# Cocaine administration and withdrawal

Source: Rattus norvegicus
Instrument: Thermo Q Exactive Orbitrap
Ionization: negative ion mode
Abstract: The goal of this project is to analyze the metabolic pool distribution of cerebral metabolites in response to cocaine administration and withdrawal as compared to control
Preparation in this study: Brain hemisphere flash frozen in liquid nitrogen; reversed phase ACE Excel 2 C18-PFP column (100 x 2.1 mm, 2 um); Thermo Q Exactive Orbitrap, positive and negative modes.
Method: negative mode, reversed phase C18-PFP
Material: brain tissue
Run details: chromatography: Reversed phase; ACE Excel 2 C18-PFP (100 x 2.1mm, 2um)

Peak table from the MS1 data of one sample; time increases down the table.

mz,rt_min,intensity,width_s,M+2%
414.2,2.62,2.2e5,3,6
389.2,2.64,4.1e5,2,9
755.1,2.65,4.9e4,3,-
225.2,2.68,6.0e4,22,-
422.1,2.68,5.3e4,10,-
424.1,2.69,4.4e4,5,-
236.1,2.71,9.2e4,2,-
446.2,2.73,7.9e4,2,11
414.1,2.74,2.4e5,2,4
401.2,2.74,1.1e5,2,-
800.9,2.74,8.8e4,2,-
814.9,2.74,5.5e4,2,15
187.0,2.75,1.1e5,2,7
400.2,2.78,4.3e5,2,-
800.9,2.78,1.0e5,2,17
739.1,2.84,1.8e5,2,-
206.0,2.87,3.9e4,2,-
198.0,2.91,4.9e6,2,-
396.9,2.91,1.3e6,2,-
398.8,2.91,8.0e5,2,18
419.1,2.91,1.0e5,2,-
818.9,2.91,1.0e5,2,-
620.2,2.91,8.8e4,2,-
421.1,2.91,6.9e4,2,-
618.2,2.91,6.7e4,2,-
471.2,2.91,6.1e4,2,12
841.0,2.91,4.8e4,2,-
622.2,2.91,4.5e4,2,18
200.0,2.91,1.6e6,2,1
821.0,2.91,1.2e5,2,-
823.0,2.91,7.6e4,2,23
736.0,2.93,1.8e5,2,-
371.1,2.93,8.1e4,2,5
738.0,2.93,7.1e4,2,12
443.9,2.93,7.0e4,1,-
360.1,2.94,6.2e5,4,-
245.1,2.94,2.3e5,2,-
362.1,2.94,2.0e5,4,3
537.1,2.94,9.3e4,2,14
898.1,2.94,6.9e4,2,-
783.2,2.94,5.4e4,1,-
722.9,2.94,2.0e5,3,23
605.9,2.94,1.3e5,2,-
607.9,2.94,5.6e4,2,4
721.0,2.95,2.3e5,4,-
720.4,2.95,6.4e4,4,-
743.2,2.96,4.6e4,3,-
745.2,2.96,4.5e4,3,29
735.9,3.00,6.4e4,2,-
255.1,3.01,7.0e5,2,2
750.9,3.01,2.9e5,2,17
375.2,3.01,5.5e4,2,-
773.1,3.02,4.1e4,2,-
970.3,3.08,5.8e4,2,8
880.2,3.08,5.0e4,2,-
265.1,3.08,2.6e5,2,6
530.9,3.08,4.7e4,1,15
293.1,3.10,8.2e4,2,11
226.1,3.13,1.2e5,2,-
228.1,3.13,4.0e4,2,-
242.0,3.14,8.9e5,2,-
244.0,3.14,8.4e5,2,1
486.8,3.14,2.8e5,2,-
488.8,3.14,1.6e5,2,4
484.8,3.14,1.6e5,2,-
509.0,3.14,8.3e4,3,-
754.0,3.14,4.5e4,2,-
511.0,3.14,4.3e4,3,5
752.0,3.14,4.1e4,3,-
528.2,3.15,1.1e5,2,10
337.2,3.29,5.5e4,2,8
894.8,3.46,1.9e5,3,-
895.3,3.46,7.3e5,2,-
596.6,3.46,9.6e4,2,-
850.7,3.46,8.9e4,3,1
896.7,3.46,7.2e4,3,-
824.8,3.46,6.7e4,3,-
936.7,3.46,5.8e4,3,-
866.7,3.46,4.2e4,2,-
937.3,3.46,4.0e4,3,-
329.3,3.50,4.6e4,2,-
578.5,3.52,4.8e4,2,-
723.3,3.53,1.8e5,3,-
964.5,3.53,6.3e4,2,-
774.0,3.54,1.6e5,2,-
619.1,3.55,7.8e4,2,-
774.6,3.55,7.1e4,3,-
748.1,3.59,7.4e4,3,-
638.9,3.60,4.2e4,2,-
798.7,3.60,7.1e4,2,-
451.4,3.62,1.4e5,2,5
513.1,3.62,1.1e5,2,9
933.8,3.70,4.2e4,3,12
726.7,3.72,5.0e4,3,-
257.1,3.75,4.1e4,2,-
614.9,3.82,1.3e5,2,-
457.2,3.83,6.8e4,2,13
887.8,3.83,6.4e4,2,-
665.8,3.84,1.2e5,2,-
762.5,3.88,5.9e4,2,-
609.9,3.88,5.0e4,2,-
650.6,3.88,6.6e4,2,-
813.4,3.89,4.4e4,2,-
597.0,3.92,1.6e5,2,-
796.1,3.92,6.1e4,4,-
647.8,3.93,7.2e4,3,-
863.8,3.93,4.7e4,2,-
680.2,3.96,8.1e4,2,-
766.5,4.03,6.3e4,1,-
883.6,4.04,8.5e4,3,14
158.2,4.08,2.5e6,2,1
156.4,4.08,8.6e4,2,-
157.2,4.09,2.9e5,3,-
487.3,4.11,1.0e6,2,4
243.3,4.11,2.9e5,2,-
509.3,4.11,1.2e5,2,8
975.4,4.11,1.1e5,2,19
997.5,4.11,7.7e4,2,16
444.2,4.12,7.1e4,2,-
283.2,4.14,1.8e5,2,4
444.3,4.17,1.6e5,2,-
446.3,4.22,5.9e4,2,7
414.3,4.25,4.3e4,3,-
804.1,4.26,6.3e4,3,-
549.4,4.31,4.3e4,2,8
285.2,4.40,3.9e5,2,3
142.2,4.40,4.0e4,2,-
444.3,4.46,9.0e4,2,-
471.3,4.46,7.3e4,2,-
309.2,4.46,6.9e4,2,13
471.3,4.52,9.2e4,2,7
333.3,4.53,1.7e5,2,-
157.1,4.61,5.8e4,2,-
335.2,4.62,8.5e4,2,10
293.2,4.66,5.7e5,2,3
377.0,4.66,5.2e4,2,-
311.3,4.67,7.7e5,2,3
155.2,4.67,8.8e4,2,-
333.3,4.67,7.5e4,2,-
243.1,4.68,2.5e5,2,2
305.1,4.70,7.6e4,2,-
335.2,4.71,4.8e4,2,-
422.3,4.73,6.8e4,2,-
380.0,4.81,1.3e5,2,-
382.0,4.81,8.2e4,2,21
422.2,4.82,1.6e5,2,9
313.3,4.86,3.1e5,2,4
277.2,4.87,8.4e4,2,-
361.3,4.89,8.1e4,2,6
397.3,4.89,4.7e4,2,-
190.2,4.91,6.0e6,2,1
189.4,4.91,1.6e6,2,-
241.2,4.91,3.6e5,3,5
188.4,4.91,1.6e5,2,-
215.2,4.91,5.8e4,2,-
171.1,4.93,5.4e4,2,-
422.2,4.95,1.1e5,2,14
267.2,4.96,4.1e4,2,-
412.9,4.98,4.5e4,2,-
514.3,4.99,1.4e5,2,11
497.2,4.99,4.3e4,2,20
422.3,5.00,6.7e4,2,-
243.3,5.00,2.2e5,2,-
241.2,5.01,2.8e5,2,-
407.4,5.02,6.5e5,2,4
837.6,5.02,1.0e5,1,-
491.0,5.02,9.9e4,2,10
279.2,5.03,6.0e4,2,-
223.2,5.04,8.8e4,2,-
243.2,5.05,8.8e5,2,2
269.2,5.06,2.3e5,5,-
316.2,5.06,4.7e4,4,-
221.2,5.07,1.7e6,2,-
277.1,5.08,4.9e5,2,-
255.3,5.08,1.5e5,2,-
197.1,5.08,1.3e5,2,-
327.3,5.08,7.8e4,2,-
317.2,5.08,7.6e4,2,-
249.2,5.10,2.3e5,2,7
241.2,5.13,1.1e5,2,-
659.3,5.13,7.3e4,2,-
681.2,5.13,5.9e4,2,-
317.2,5.13,2.4e5,2,-
271.3,5.14,4.1e5,3,5
635.3,5.14,4.1e5,2,6
295.2,5.14,2.3e5,3,-
657.3,5.14,1.6e5,2,-
679.3,5.14,4.0e4,2,-
267.1,5.15,5.6e4,2,-
457.3,5.15,4.0e4,2,-
223.2,5.16,2.0e6,2,2
391.3,5.16,7.6e4,3,-
319.2,5.16,3.9e4,4,-
247.2,5.17,9.7e6,2,2
211.2,5.17,2.2e5,2,-
494.9,5.17,1.2e5,1,-
199.2,5.17,1.0e6,2,1
293.1,5.17,5.1e4,2,-
292.4,5.17,4.0e4,3,-
661.3,5.18,3.0e5,2,9
683.3,5.18,1.2e5,2,16
330.2,5.18,4.5e4,2,-
445.2,5.19,8.2e4,2,-
397.2,5.21,6.7e4,2,-
261.3,5.22,6.2e4,2,-
265.2,5.22,6.0e4,2,-
270.9,5.22,5.9e4,2,-
225.2,5.23,5.4e6,2,2
286.2,5.23,8.8e4,2,-
297.2,5.23,5.7e5,2,-
273.2,5.23,7.5e4,2,-
474.8,5.23,7.5e4,2,-
249.2,5.24,1.2e7,2,2
294.9,5.24,1.5e5,2,-
501.1,5.24,6.1e4,2,-
438.9,5.24,5.5e4,2,-
426.5,5.24,5.2e4,2,-
213.2,5.25,1.4e7,2,2
299.2,5.25,1.0e6,2,-
259.0,5.25,1.1e5,2,-
591.3,5.25,8.6e4,2,-
237.2,5.25,8.3e4,3,-
441.4,5.25,5.4e4,2,-
384.9,5.26,5.1e4,2,-
233.2,5.27,6.6e4,2,-
275.2,5.27,2.8e6,2,3
263.3,5.27,4.8e4,2,-
311.2,5.28,5.7e5,2,7
395.0,5.28,6.2e4,2,-
287.3,5.28,4.7e4,2,-
251.2,5.29,4.1e6,2,-
239.2,5.29,1.0e6,2,5
281.3,5.29,4.5e5,3,-
398.9,5.29,2.1e5,4,-
617.3,5.29,7.4e5,1,-
354.9,5.29,1.5e5,3,-
518.2,5.29,5.8e4,3,-
421.3,5.29,4.6e4,1,-
291.3,5.29,4.5e4,2,-
254.4,5.30,2.9e6,2,1
593.3,5.30,7.7e5,1,-
227.2,5.31,9.7e6,1,2
273.0,5.31,1.4e5,1,-
301.2,5.32,3.2e7,2,3
569.3,5.32,8.0e5,2,-
578.8,5.32,7.1e5,2,-
577.5,5.32,1.3e5,2,-
528.4,5.32,6.5e4,2,-
625.4,5.32,5.7e4,4,-
385.0,5.32,5.3e4,3,-
717.8,5.32,5.3e4,4,-
397.4,5.32,4.7e4,3,-
656.6,5.32,4.5e4,3,-
277.2,5.32,2.3e7,2,2
578.4,5.32,1.1e6,2,-
554.9,5.32,6.9e5,2,-
603.9,5.32,5.5e5,1,-
322.8,5.32,3.1e5,2,-
346.5,5.32,1.8e5,2,-
347.5,5.32,1.4e5,2,-
660.3,5.32,6.6e4,2,-
861.8,5.32,6.3e4,3,-
948.9,5.32,5.6e4,3,-
295.3,5.32,4.5e4,2,-
354.3,5.32,4.1e4,5,-
530.1,5.33,2.9e5,3,-
265.3,5.33,2.1e5,2,-
901.4,5.33,7.1e4,3,-
634.3,5.33,5.4e4,2,-
920.8,5.33,5.1e4,3,-
536.5,5.33,4.7e4,6,-
609.0,5.33,4.1e4,3,-
506.3,5.33,2.7e6,2,-
530.9,5.33,1.0e6,1,-
325.2,5.33,5.9e5,2,-
585.1,5.33,1.4e5,3,-
365.6,5.33,1.2e5,3,-
409.0,5.33,4.6e4,3,-
480.4,5.33,4.0e4,2,-
253.2,5.34,9.2e7,2,2
506.9,5.34,1.2e7,2,4
298.9,5.34,9.9e5,2,-
505.6,5.34,6.7e5,2,-
324.2,5.34,1.6e5,2,-
350.9,5.34,5.6e4,2,-
902.8,5.34,5.1e4,2,-
684.2,5.34,4.6e4,3,-
619.3,5.35,1.3e6,2,-
495.1,5.35,5.1e5,2,-
494.4,5.35,2.1e5,2,-
520.4,5.35,1.8e5,2,-
293.2,5.35,6.5e4,3,-
810.5,5.35,6.0e4,3,-
612.3,5.35,5.6e4,2,-
902.2,5.35,5.3e4,4,-
698.5,5.35,4.9e4,2,-
241.3,5.35,4.9e6,2,2
595.3,5.35,2.7e6,1,7
287.0,5.35,5.5e4,3,-
687.6,5.36,1.3e5,12,-
235.1,5.36,6.4e4,2,-
653.4,5.36,4.3e4,4,-
315.3,5.37,6.7e4,2,-
556.7,5.37,6.1e4,4,-
655.0,5.37,4.9e4,2,-
327.3,5.37,5.3e6,2,-
630.8,5.37,4.9e5,2,15
532.9,5.37,1.7e5,2,-
629.8,5.37,1.3e5,4,-
521.4,5.37,8.0e4,1,-
808.5,5.37,5.6e4,2,-
654.6,5.37,5.5e4,3,-
297.3,5.37,4.7e4,5,-
303.3,5.38,3.0e7,2,2
583.0,5.38,2.7e6,2,-
606.8,5.38,1.9e6,2,-
481.3,5.38,8.0e5,2,-
348.8,5.38,2.7e5,2,-
557.1,5.38,1.1e5,2,-
387.1,5.38,1.0e5,2,-
635.1,5.38,9.6e4,2,-
518.7,5.38,7.4e4,2,-
951.5,5.38,7.0e4,3,-
950.0,5.38,5.4e4,3,-
363.1,5.38,5.0e4,2,-
585.9,5.38,4.9e4,2,-
627.1,5.38,4.8e4,2,-
376.9,5.38,4.6e4,2,-
517.4,5.38,4.1e4,3,-
759.6,5.38,4.1e4,5,-
279.3,5.39,6.3e7,2,2
558.9,5.39,6.2e6,2,3
582.3,5.39,2.0e6,1,-
324.9,5.39,7.0e5,2,-
558.0,5.39,6.7e5,2,-
339.2,5.39,3.5e5,2,9
581.2,5.39,2.6e5,2,-
605.5,5.39,2.2e5,2,-
611.7,5.39,1.1e5,4,-
889.2,5.39,7.8e4,5,-
636.0,5.39,7.8e4,3,-
725.4,5.39,4.1e4,3,-
638.3,5.39,1.5e5,2,-
926.5,5.39,5.1e4,3,-
267.3,5.40,6.6e6,2,3
291.3,5.40,1.5e5,2,-
621.4,5.40,1.2e5,2,-
877.4,5.40,4.7e4,5,-
549.0,5.40,4.1e4,2,-
608.8,5.41,3.8e5,1,-
659.6,5.41,2.4e5,2,-
312.9,5.41,1.3e5,2,-
874.7,5.41,8.2e4,8,-
571.2,5.41,8.1e4,3,-
657.6,5.41,6.8e4,3,-
857.6,5.41,4.4e4,5,-
674.6,5.41,4.3e4,1,-
329.3,5.41,1.9e7,1,-
647.6,5.41,2.2e5,5,-
659.1,5.41,1.6e5,3,-
661.2,5.41,8.9e4,2,-
381.4,5.41,5.5e4,3,-
483.3,5.41,5.2e4,2,-
221.2,5.42,2.0e5,2,-
286.5,5.42,1.6e5,2,-
413.0,5.42,5.6e4,2,-
879.5,5.42,4.8e4,4,-
317.2,5.42,4.6e4,3,-
522.3,5.42,1.0e6,2,5
544.3,5.42,9.1e4,3,-
534.8,5.42,9.1e4,4,-
634.5,5.42,8.9e4,3,-
637.0,5.42,4.0e4,2,-
305.3,5.43,1.1e7,2,3
560.8,5.43,1.1e6,2,-
597.4,5.43,3.3e5,2,-
611.0,5.43,1.0e5,2,-
346.4,5.43,9.4e4,3,-
353.2,5.43,8.6e4,2,-
583.5,5.43,6.9e4,2,-
866.2,5.43,4.5e4,2,-
255.3,5.44,7.8e7,2,2
510.9,5.44,1.1e7,2,7
300.9,5.44,8.7e5,2,-
367.8,5.44,1.2e5,1,-
562.8,5.44,7.0e4,2,-
656.9,5.44,6.3e4,3,-
288.2,5.44,4.6e4,2,-
850.7,5.44,4.0e4,2,-
351.2,5.45,1.9e5,3,-
473.3,5.45,2.4e6,2,-
536.9,5.45,1.2e6,2,-
536.0,5.45,2.3e5,3,-
293.3,5.45,2.2e5,1,-
648.7,5.45,1.0e5,32,-
849.6,5.45,4.6e4,7,-
561.6,5.46,6.6e5,4,-
878.4,5.46,1.1e5,5,-
379.2,5.46,8.8e4,2,-
538.6,5.46,6.0e4,3,-
